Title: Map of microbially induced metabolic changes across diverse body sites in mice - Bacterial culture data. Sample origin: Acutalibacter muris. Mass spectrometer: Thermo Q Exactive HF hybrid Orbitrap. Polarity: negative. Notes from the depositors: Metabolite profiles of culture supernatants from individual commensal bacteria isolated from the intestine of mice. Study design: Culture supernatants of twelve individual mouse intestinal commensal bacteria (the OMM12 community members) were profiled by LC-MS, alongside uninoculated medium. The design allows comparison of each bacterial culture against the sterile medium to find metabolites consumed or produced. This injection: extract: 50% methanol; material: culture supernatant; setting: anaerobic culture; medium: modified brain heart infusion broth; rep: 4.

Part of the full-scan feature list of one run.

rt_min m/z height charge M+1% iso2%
5.89 187.071 1.7e4 - - -
5.89 360.122 1.2e4 - - -
5.90 316.165 2.5e4 - - -
5.90 329.109 2.4e4 - - -
5.91 212.880 4.9e4 - - -
5.91 287.926 1.9e4 - - -
5.91 403.160 1.8e4 - - -
5.91 138.859 1.3e4 - - -
5.93 192.928 9.6e4 - - -
5.93 116.928 9.5e4 - - -
5.93 136.862 8.9e4 - - -
5.93 356.145 7.4e4 - - -
5.93 300.925 6.1e4 1 8 -
5.93 222.909 5.6e4 - - -
5.93 235.886 3.7e4 - - -
5.93 264.919 3.5e4 - - -
5.93 245.915 2.0e4 - - -
5.93 227.959 1.6e4 - - -
5.93 378.867 1.3e4 - - -
5.93 126.880 1.3e4 - - -
5.93 193.876 1.3e4 - - -
5.93 332.980 1.2e4 - - -
5.94 189.931 2.5e4 - - -
5.94 233.941 1.7e4 - - -
5.94 170.870 1.7e4 - - -
5.94 224.906 1.6e4 - - -
5.94 178.919 1.6e4 - - -
5.94 145.941 1.6e4 - - -
5.94 172.867 1.2e4 - - -
5.95 634.268 1.5e4 - - -
5.96 185.949 2.3e4 - - -
5.96 439.218 2.2e4 1 25 -
5.96 368.912 1.7e4 - - -
5.96 285.111 1.5e4 - - -
5.96 269.130 1.4e4 - - -
5.97 337.150 1.1e5 1 14 -
5.97 471.259 8.8e4 1 27 -
5.97 295.140 8.0e4 1 15 -
5.97 180.899 6.2e4 - - -
5.97 188.948 5.6e4 - - -
5.97 129.019 3.4e4 - - -
5.97 334.150 2.7e4 1 20 -
5.97 136.861 2.6e4 - - -
5.97 215.066 2.2e4 - - -
5.97 342.129 1.7e4 - - -
5.97 482.260 1.5e4 - - -
5.99 235.925 5.7e4 - - -
5.99 516.181 3.6e4 1 22 -
5.99 430.027 3.1e4 - - -
5.99 182.896 2.0e4 - - -
5.99 240.910 1.8e4 - - -
5.99 243.097 1.5e4 - - -
5.99 338.857 1.2e4 - - -
6.00 242.077 6.6e4 - - -
6.00 129.019 6.0e4 - - -
6.00 173.008 3.7e4 - - -
6.00 85.029 2.0e4 - - -
6.00 362.134 1.7e4 - - -
6.00 194.990 1.1e4 - - -
6.01 228.062 4.7e4 - - -
6.01 288.082 3.9e4 - - -
6.01 136.909 2.9e4 - - -
6.01 314.134 2.7e4 - - -
6.01 463.179 2.7e4 - - -
6.02 327.129 8.2e4 1 13 -
6.02 229.118 4.5e4 - - -
6.02 465.158 1.8e4 - - -
6.02 186.113 1.5e4 - - -
6.03 104.035 1.6e4 - - -
6.05 98.971 2.2e4 - - -
6.06 116.928 7.7e4 - - -
6.06 345.141 1.4e4 - - -
6.06 387.285 1.4e4 - - -
6.06 404.144 1.3e4 - - -
6.07 355.161 5.7e4 1 15 -
6.07 336.857 4.3e4 - - -
6.07 553.121 3.4e4 1 17 -
6.07 543.166 2.0e4 1 26 -
6.07 454.194 1.6e4 - - -
6.07 559.140 1.6e4 - - -
6.08 144.943 6.2e4 - - -
6.08 491.153 6.1e4 1 20 7
6.08 314.207 5.4e4 1 15 -
6.08 360.194 2.7e4 1 15 -
6.09 256.081 3.0e4 - - -
6.09 147.938 2.1e4 - - -
6.09 100.953 1.1e4 - - -
6.11 295.126 9.7e4 1 12 -
6.11 188.932 9.6e4 - - -
6.11 340.222 9.0e4 1 20 -
6.11 311.100 3.1e4 - - -
6.11 378.126 2.6e4 - - -
6.11 337.136 2.5e4 - - -
6.11 327.063 2.1e4 - - -
6.11 468.244 1.7e4 - - -
6.11 396.212 1.1e4 - - -
6.12 170.969 5.9e4 - - -
6.12 369.176 4.4e4 1 16 -
6.12 98.906 1.6e4 - - -
6.12 253.082 1.3e4 - - -
6.12 394.100 1.1e4 - - -
6.13 169.069 4.9e4 - - -
6.13 414.064 3.1e4 - - -
6.13 388.117 2.6e4 - - -
6.13 306.093 2.2e4 - - -
6.13 362.134 1.4e4 - - -
6.14 503.285 1.0e5 1 25 -
6.14 302.149 2.4e4 - - -
6.14 274.888 2.1e4 - - -
6.14 123.911 1.9e4 - - -
6.14 314.134 1.8e4 - - -
6.14 118.930 1.3e4 - - -
6.14 571.272 1.1e4 - - -
6.16 229.045 3.7e4 - - -
6.18 247.111 4.2e4 - - -
6.18 394.171 2.3e4 - - -
6.18 295.111 2.0e4 - - -
6.18 228.061 1.7e4 - - -
6.18 391.172 1.5e4 - - -
6.18 196.022 1.5e4 - - -
6.19 306.156 1.2e5 1 12 -
6.19 459.153 5.3e4 1 19 -
6.19 150.055 3.3e4 - - -
6.19 191.928 3.3e4 - - -
6.19 352.161 2.1e4 - - -
6.20 283.126 8.7e4 1 10 -
6.20 113.007 6.0e4 - - -
6.20 112.963 5.3e4 - - -
6.20 351.113 1.6e4 - - -
6.20 299.100 1.6e4 - - -
6.20 481.135 1.2e4 - - -
6.21 295.126 1.0e5 1 14 -
6.21 253.043 6.3e4 - - -
6.21 273.071 2.0e4 - - -
6.21 321.030 1.7e4 - - -
6.21 366.044 1.7e4 - - -
6.21 342.129 1.2e4 - - -
6.21 269.017 1.1e4 - - -
6.23 222.982 8.1e4 - - -
6.23 350.070 7.9e4 1 12 -
6.23 329.114 5.4e4 1 16 -
6.23 396.137 2.9e4 - - -
6.23 418.057 2.9e4 - - -
6.23 363.113 2.6e4 - - -
6.23 350.131 2.1e4 - - -
6.23 449.148 1.9e4 - - -
6.23 486.044 1.3e4 - - -
6.24 267.091 2.6e4 - - -
6.24 192.932 1.8e4 - - -
6.24 397.101 1.7e4 - - -
6.24 408.210 1.4e4 - - -
6.24 112.975 1.4e4 - - -
6.25 342.875 5.8e4 - - -
6.25 283.119 4.3e4 - - -
6.25 306.943 3.9e4 - - -
6.25 123.911 3.8e4 - - -
6.25 112.977 1.9e4 - - -
6.25 256.919 1.9e4 - - -
6.25 436.899 1.6e4 - - -
6.26 84.990 9.5e4 - - -
6.26 293.149 6.6e4 1 16 -
6.26 151.996 3.1e4 - - -
6.26 361.136 2.4e4 - - -
6.26 112.976 1.4e4 - - -
6.26 243.061 1.3e4 - - -
6.26 238.956 1.2e4 - - -
6.27 374.930 3.8e4 - - -
6.28 263.139 1.0e5 1 14 -
6.28 165.902 1.4e4 - - -
6.28 190.841 1.4e4 - - -
6.29 121.913 9.3e4 - - -
6.29 123.911 3.9e4 - - -
6.29 331.126 3.4e4 - - -
6.29 399.113 1.5e4 - - -
6.29 634.322 1.5e4 1 38 -
6.29 219.983 1.5e4 - - -
6.29 425.202 1.4e4 - - -
6.29 234.831 1.3e4 - - -
6.29 194.891 1.3e4 - - -
6.30 410.863 9.6e4 - - -
6.30 314.134 3.1e4 - - -
6.30 442.918 3.1e4 - - -
6.30 287.970 2.8e4 - - -
6.30 367.905 2.1e4 - - -
6.30 179.879 1.4e4 - - -
6.30 462.181 1.1e4 - - -
6.30 362.134 1.1e4 - - -
6.30 467.080 1.1e4 - - -
6.31 112.995 3.2e4 - - -
6.31 112.975 1.9e4 - - -
6.31 358.179 1.6e4 - - -
6.32 112.963 1.1e5 - - -
6.32 316.165 1.4e4 - - -
6.32 423.944 1.4e4 - - -
6.33 129.975 3.3e4 - - -
6.33 112.995 3.1e4 - - -
6.34 180.875 7.3e4 1 11 46
6.34 112.993 4.0e4 - - -
6.34 112.977 3.4e4 - - -
6.34 394.194 2.6e4 - - -
6.34 578.892 2.3e4 - - -
6.34 590.899 2.2e4 - - -
6.34 249.033 1.9e4 - - -
6.34 344.217 1.5e4 - - -
6.34 646.879 1.5e4 - - -
6.34 266.937 1.5e4 - - -
6.34 428.959 1.4e4 - - -
6.34 152.977 1.4e4 - - -
6.34 435.892 1.3e4 - - -
6.34 398.884 1.2e4 - - -
6.34 333.936 1.1e4 - - -
6.35 358.957 1.1e5 - - -
6.35 740.843 8.6e4 1 15 8
6.35 530.863 7.5e4 1 15 -
6.35 598.850 5.7e4 - - -
6.35 112.977 3.6e4 - - -
6.35 562.918 3.5e4 - - -
6.35 488.059 3.1e4 - - -
6.35 395.892 3.0e4 - - -
6.35 666.837 2.9e4 - - -
6.35 235.119 2.6e4 - - -
6.35 510.905 2.6e4 - - -
6.35 292.985 2.5e4 - - -
6.35 673.859 2.4e4 1 35 -
6.35 324.906 2.4e4 - - -
6.35 360.972 2.3e4 - - -
6.35 682.811 2.3e4 - - -
6.35 630.905 2.1e4 - - -
6.35 556.046 2.1e4 - - -
6.35 424.935 1.8e4 - - -
6.35 725.872 1.7e4 - - -
6.35 491.931 1.4e4 - - -
6.35 300.118 1.3e4 - - -
6.35 734.824 1.2e4 - - -
6.36 426.944 7.5e4 1 11 -
6.36 402.905 5.9e4 1 11 -
6.36 494.931 4.0e4 - - -
6.36 614.824 3.6e4 - - -
6.36 698.862 2.4e4 - - -
6.37 279.108 9.1e4 1 16 -
6.37 469.898 6.3e4 - - -
6.37 546.837 4.4e4 - - -
6.37 396.889 2.8e4 - - -
6.37 355.957 2.7e4 - - -
6.37 234.100 2.1e4 - - -
6.37 396.893 1.6e4 - - -
6.38 724.869 9.8e4 - - -
6.38 470.892 5.8e4 - - -
6.38 333.923 5.7e4 - - -
6.38 557.256 5.0e4 1 30 -
6.38 605.872 3.8e4 1 46 -
6.38 422.936 3.8e4 - - -
6.38 625.244 2.4e4 1 33 -
6.38 664.869 2.3e4 - - -
6.38 732.856 2.1e4 - - -
6.38 402.911 1.9e4 - - -
6.38 146.908 1.4e4 - - -
6.38 624.033 1.4e4 - - -
6.38 714.866 1.3e4 - - -
6.38 108.006 1.1e4 - - -
6.39 331.001 2.6e4 - - -
6.39 622.841 1.8e4 - - -
6.39 690.875 1.6e4 - - -
6.39 220.964 1.1e4 - - -
6.39 690.828 1.1e4 - - -
6.40 84.990 9.0e4 - - -
6.40 356.006 7.8e4 - - -
6.40 369.176 4.5e4 1 20 -
6.40 420.072 3.0e4 - - -
6.40 112.665 2.1e4 - - -
6.40 113.307 2.1e4 - - -
6.40 693.231 1.4e4 - - -
6.42 182.976 3.9e4 - - -
6.42 392.893 3.2e4 - - -
6.42 112.977 3.1e4 - - -
6.42 112.995 2.9e4 - - -
6.42 334.924 2.1e4 - - -
6.42 538.886 2.1e4 - - -
6.42 224.998 1.9e4 - - -
6.42 706.849 1.8e4 - - -
6.42 460.880 1.1e4 - - -
6.42 113.316 1.1e4 - - -
6.43 112.993 3.6e4 - - -
6.43 486.866 2.8e4 - - -
6.43 606.867 2.6e4 - - -
6.43 249.032 2.4e4 - - -
6.43 470.898 2.1e4 - - -
6.43 181.017 1.7e4 - - -
6.43 317.050 1.4e4 - - -
6.44 334.918 7.2e4 - - -
6.44 348.118 2.0e4 - - -
6.44 100.933 1.9e4 - - -
6.44 423.944 1.9e4 - - -
6.44 229.118 1.9e4 - - -
6.44 551.281 1.7e4 - - -
6.44 542.244 1.5e4 - - -
6.44 674.853 1.5e4 - - -
6.44 330.897 1.1e4 - - -
6.45 266.931 6.3e4 - - -
6.45 112.975 2.3e4 - - -
6.45 112.991 2.3e4 - - -
6.46 179.883 1.9e4 - - -
6.47 478.850 4.5e4 - - -
6.47 112.977 3.1e4 - - -
6.47 554.853 2.7e4 - - -
6.47 553.859 1.7e4 - - -
6.47 485.871 1.6e4 - - -
6.47 417.885 1.3e4 - - -
6.47 689.833 1.2e4 - - -
6.47 630.798 1.2e4 - - -
6.48 391.207 1.1e4 - - -
6.49 102.948 8.4e4 - - -
6.49 306.156 2.2e4 - - -
6.49 352.161 1.6e4 - - -
6.50 410.863 1.0e5 - - -
6.50 84.990 9.8e4 - - -
6.50 94.980 4.3e4 - - -
6.50 265.936 3.7e4 - - -
6.50 427.181 1.7e4 - - -
6.50 162.967 1.4e4 - - -
6.51 688.830 8.0e4 - - -
6.51 365.056 4.8e4 - - -
6.51 112.993 3.2e4 - - -
6.51 534.064 2.7e4 - - -
6.52 300.191 6.1e4 1 14 -
6.52 433.043 3.8e4 - - -
6.52 368.178 2.3e4 - - -
6.52 501.030 2.0e4 - - -
6.52 185.056 1.7e4 - - -
6.52 449.017 1.3e4 - - -
6.52 504.033 1.1e4 - - -
6.54 279.133 4.2e4 1 16 -
6.54 381.030 1.3e4 - - -
6.54 400.086 1.2e4 - - -
6.54 313.043 1.2e4 - - -
6.54 347.121 1.2e4 - - -
6.55 113.008 1.0e5 - - -
6.55 636.816 2.7e4 - - -
6.55 352.085 2.4e4 - - -
6.55 327.133 1.9e4 - - -
6.55 249.033 1.6e4 - - -
6.56 192.928 4.0e4 - - -
6.56 112.975 2.8e4 - - -
6.56 129.962 2.6e4 - - -
6.56 112.977 2.5e4 - - -
6.56 625.333 2.3e4 - - -
6.57 179.055 5.2e4 - - -
6.57 568.829 3.3e4 - - -
6.57 112.993 2.8e4 - - -
6.57 418.879 2.5e4 - - -
6.57 355.160 2.4e4 - - -
6.57 432.855 2.2e4 - - -
6.57 100.933 1.5e4 - - -
6.58 268.176 3.0e4 - - -
6.58 165.902 1.2e4 - - -
6.59 130.957 9.8e4 - - -
6.59 280.907 9.3e4 - - -
6.59 224.802 9.2e4 - - -
6.59 123.911 3.3e4 - - -
6.59 256.093 3.0e4 - - -
6.59 299.917 2.7e4 - - -
6.59 112.995 1.9e4 - - -
6.59 602.052 1.8e4 - - -
6.59 550.038 1.5e4 - - -
6.59 426.836 1.5e4 - - -
6.59 212.920 1.3e4 - - -
6.60 281.110 5.8e4 - - -
6.60 192.928 4.2e4 - - -
6.60 112.977 3.4e4 - - -
6.60 349.097 2.6e4 - - -
6.60 482.051 2.3e4 - - -
6.60 704.804 2.3e4 - - -
6.60 282.905 1.8e4 - - -
6.60 364.868 1.7e4 - - -
6.60 417.085 1.2e4 - - -
6.60 243.170 1.2e4 - - -
6.60 618.026 1.2e4 - - -
6.60 349.897 1.1e4 - - -
6.61 500.842 3.0e4 - - -
6.61 350.892 2.5e4 - - -
6.61 226.064 2.1e4 1 12 -
6.61 98.906 1.2e4 - - -
6.62 102.948 1.0e5 - - -
6.62 466.077 6.2e4 1 11 -
6.62 331.106 5.1e4 - - -
6.62 329.110 3.6e4 - - -
6.62 112.976 2.3e4 - - -
6.62 112.995 2.3e4 - - -
6.62 228.797 1.9e4 - - -
6.62 330.202 1.4e4 - - -
6.64 308.915 1.2e5 - - -
6.64 159.869 1.1e5 - - -
6.64 390.879 1.1e5 - - -
6.64 442.892 9.9e4 - - -
6.64 458.866 8.5e4 - - -
6.64 112.963 6.9e4 - - -
6.64 510.879 5.6e4 - - -
6.64 526.853 5.1e4 - - -
6.64 226.801 4.4e4 - - -
6.64 376.902 4.4e4 - - -
